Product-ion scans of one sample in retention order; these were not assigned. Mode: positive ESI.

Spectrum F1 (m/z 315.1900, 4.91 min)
297.235 [100]
187.078 [46]
269.210 [40]
257.200 [28]
241.182 [26]
183.093 [24]
259.156 [22]
283.222 [20]
169.119 [17]
137.073 [15]
256.299 [14]
298.176 [13]
122.985 [13]
255.204 [13]
242.128 [12]
209.099 [12]
115.060 [9]
185.198 [9]
161.057 [9]
271.288 [9]
261.307 [8]
189.182 [7]
195.141 [7]
252.859 [7]
251.199 [7]
186.140 [6]
191.042 [6]
127.082 [6]

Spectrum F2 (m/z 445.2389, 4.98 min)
371.308 [100]
195.108 [79]
253.191 [69]
429.250 [58]
311.243 [54]
313.208 [29]
181.074 [28]
427.295 [15]
239.146 [15]
137.027 [14]
255.265 [12]
297.215 [11]
385.420 [10]
436.878 [8]
428.446 [8]
197.157 [8]
307.279 [8]
123.087 [6]
353.257 [6]
325.281 [6]
341.107 [5]
183.071 [4]
295.273 [4]
367.381 [4]
140.090 [4]
209.173 [4]
357.313 [4]
179.108 [3]

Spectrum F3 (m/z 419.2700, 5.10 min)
401.248 [100]
345.292 [85]
211.110 [48]
213.144 [45]
287.173 [40]
105.083 [40]
137.116 [37]
402.260 [28]
269.198 [27]
359.223 [26]
227.174 [25]
329.254 [24]
271.237 [24]
293.235 [24]
255.214 [24]
361.354 [24]
197.208 [23]
275.254 [22]
327.220 [21]
181.160 [19]
313.206 [19]
123.020 [19]
195.160 [18]
356.367 [18]
265.208 [18]
384.155 [18]
391.405 [17]
179.102 [17]

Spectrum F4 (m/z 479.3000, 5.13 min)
461.283 [100]
421.352 [93]
419.356 [44]
403.322 [33]
462.278 [32]
405.196 [32]
385.303 [25]
420.270 [22]
444.162 [20]
273.074 [20]
443.206 [18]
417.281 [17]
369.232 [14]
359.220 [13]
366.399 [12]
418.755 [11]
434.069 [11]
173.100 [11]
161.149 [11]
339.150 [11]
349.271 [10]
379.071 [10]
267.082 [10]
367.369 [10]
209.186 [9]
391.315 [8]
215.112 [8]
169.172 [8]

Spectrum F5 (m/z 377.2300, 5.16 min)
359.307 [100]
360.174 [24]
342.416 [21]
319.172 [19]
332.342 [11]
341.239 [10]
333.161 [10]
227.181 [9]
271.138 [9]
277.242 [8]
315.202 [8]
345.294 [7]
170.073 [7]
245.099 [7]
209.120 [7]
237.071 [7]
168.994 [5]
292.050 [5]
317.029 [5]
257.185 [5]
253.281 [5]
168.118 [5]
239.140 [5]
225.182 [5]
148.059 [5]
109.120 [4]
314.080 [4]
159.979 [4]

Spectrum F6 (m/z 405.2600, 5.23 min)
387.215 [100]
388.256 [67]
347.301 [36]
345.168 [27]
342.255 [22]
330.234 [18]
329.147 [17]
359.361 [15]
285.214 [15]
369.259 [14]
271.291 [12]
197.146 [12]
328.224 [12]
361.179 [12]
273.097 [11]
331.184 [11]
292.208 [10]
304.158 [10]
303.198 [10]
318.231 [9]
215.179 [9]
123.008 [9]
313.381 [9]
317.266 [9]
194.956 [9]
301.133 [8]
288.751 [8]
287.114 [8]

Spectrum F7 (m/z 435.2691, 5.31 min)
417.218 [100]
361.266 [26]
375.282 [20]
377.246 [17]
418.157 [17]
329.213 [14]
400.415 [13]
399.360 [13]
321.028 [13]
211.070 [12]
325.043 [11]
322.902 [10]
359.212 [10]
213.128 [10]
269.180 [9]
425.975 [9]
315.322 [8]
255.186 [8]
343.270 [8]
357.021 [7]
229.125 [7]
391.347 [7]
389.442 [7]
123.120 [7]
347.266 [6]
281.292 [6]
333.178 [6]
195.037 [6]

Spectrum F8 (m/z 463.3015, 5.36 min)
446.138 [100]
445.172 [83]
405.247 [33]
403.111 [18]
387.329 [17]
369.231 [16]
389.217 [16]
327.126 [15]
305.083 [15]
171.120 [12]
181.049 [12]
404.159 [9]
123.094 [9]
172.069 [9]
419.043 [9]
343.196 [8]
257.109 [8]
329.320 [8]
429.283 [8]
431.402 [8]
285.120 [7]
349.203 [7]
317.239 [7]
311.290 [7]
291.221 [6]
315.101 [6]
271.316 [6]
165.142 [6]

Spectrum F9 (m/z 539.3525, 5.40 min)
522.206 [100]
463.300 [98]
215.089 [64]
445.336 [51]
521.463 [39]
506.170 [37]
481.451 [27]
181.078 [26]
123.041 [19]
411.356 [14]
284.119 [11]
409.384 [10]
427.394 [9]
157.001 [9]
479.219 [9]
480.732 [8]
282.080 [7]
137.112 [7]
465.353 [6]
179.218 [6]
283.222 [5]
199.183 [5]
255.187 [5]
444.272 [4]
273.201 [4]
463.935 [3]
429.398 [3]
408.696 [3]

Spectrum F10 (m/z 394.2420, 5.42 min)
376.231 [100]
377.250 [54]
292.190 [22]
334.192 [12]
331.171 [11]
156.893 [10]
346.401 [10]
359.300 [9]
358.415 [9]
349.291 [9]
343.221 [8]
125.117 [8]
123.095 [8]
99.015 [8]
209.174 [7]
112.994 [7]
141.154 [7]
350.191 [6]
140.055 [6]
111.065 [6]
127.050 [6]
293.251 [5]
341.298 [5]
102.137 [5]
313.220 [5]
335.259 [5]
101.125 [5]
153.040 [4]

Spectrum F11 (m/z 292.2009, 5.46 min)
274.235 [100]
209.145 [97]
275.241 [41]
257.311 [22]
232.209 [13]
218.212 [9]
209.897 [8]
113.134 [8]
250.233 [8]
236.201 [7]
208.171 [6]
234.258 [5]
247.216 [5]
124.130 [5]
131.122 [5]
260.241 [4]
264.248 [4]
149.187 [3]
176.125 [3]
138.172 [3]
101.047 [3]
121.012 [3]
189.145 [2]
241.207 [2]
231.180 [2]
262.273 [2]
134.927 [2]
229.251 [2]

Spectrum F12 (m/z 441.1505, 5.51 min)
441.147 [100]
423.282 [68]
381.357 [65]
305.126 [50]
309.223 [35]
367.242 [33]
140.118 [14]
251.214 [13]
267.170 [12]
424.160 [12]
383.310 [11]
253.194 [10]
353.331 [10]
341.222 [10]
323.277 [9]
293.157 [8]
283.247 [8]
311.206 [8]
237.214 [8]
184.228 [8]
287.215 [7]
181.108 [7]
395.252 [7]
195.149 [7]
221.189 [7]
306.113 [7]
269.310 [6]
279.262 [6]

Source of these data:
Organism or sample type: Homo sapiens
Instrument: LTQ Orbitrap Velos
Time: 48 h
Material: primary human airway epithelial cells
Extract: MPLEx chloroform/methanol, organic phase
Treatment: mock infection
Method: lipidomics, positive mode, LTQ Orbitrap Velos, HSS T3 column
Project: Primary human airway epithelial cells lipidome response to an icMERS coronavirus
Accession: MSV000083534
